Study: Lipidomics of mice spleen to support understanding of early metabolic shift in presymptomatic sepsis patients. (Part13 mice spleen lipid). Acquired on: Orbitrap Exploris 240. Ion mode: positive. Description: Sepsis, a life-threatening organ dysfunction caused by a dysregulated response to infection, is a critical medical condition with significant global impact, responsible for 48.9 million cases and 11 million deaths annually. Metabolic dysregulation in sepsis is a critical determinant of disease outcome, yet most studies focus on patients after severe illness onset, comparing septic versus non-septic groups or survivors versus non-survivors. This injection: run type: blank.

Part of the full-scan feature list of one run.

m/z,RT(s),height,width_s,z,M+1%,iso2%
776.904,456,5.4e4,15,-,-,-
798.263,456,5.1e4,40,-,-,-
720.537,459,5.3e4,26,-,-,-
788.232,459,5.2e4,12,-,-,-
803.754,463,5.5e4,7,-,-,-
835.622,464,7.6e4,27,1,34,-
758.569,464,6.6e4,12,-,-,-
898.168,465,5.4e4,48,-,-,-
835.373,466,5.9e4,24,-,-,-
803.588,469,6.0e4,13,-,-,-
720.873,473,5.5e4,21,-,-,-
700.234,473,5.4e4,9,-,-,-
986.235,474,4.9e4,31,-,-,-
583.577,474,5.2e4,7,-,-,-
640.588,477,8.0e4,41,-,-,-
760.225,481,5.8e4,9,-,-,-
967.315,483,5.9e4,11,-,-,-
1127.502,483,4.8e4,19,-,-,-
980.333,484,8.8e4,9,1,98,94
762.560,484,5.6e4,9,-,-,-
682.180,484,5.3e4,13,-,-,-
810.603,485,6.4e4,9,-,-,-
499.816,485,5.1e4,65,-,-,-
786.575,486,8.7e4,4,-,-,-
789.577,486,5.2e4,7,-,-,-
513.823,486,5.1e4,4,-,-,-
791.589,486,4.8e4,7,-,-,-
953.303,487,2.1e5,7,1,71,47
952.301,487,1.8e5,10,-,-,-
1073.307,487,7.4e4,8,-,-,-
966.314,487,6.1e4,11,-,-,-
665.499,487,5.0e4,27,-,-,-
985.234,488,7.6e4,42,-,-,-
636.479,488,5.6e4,15,-,-,-
745.548,488,5.4e4,8,-,-,-
601.374,489,6.9e4,5,-,-,-
735.254,489,6.3e4,21,-,-,-
790.588,489,5.8e4,23,-,-,-
796.583,489,5.6e4,3,-,-,-
743.544,489,5.5e4,6,-,-,-
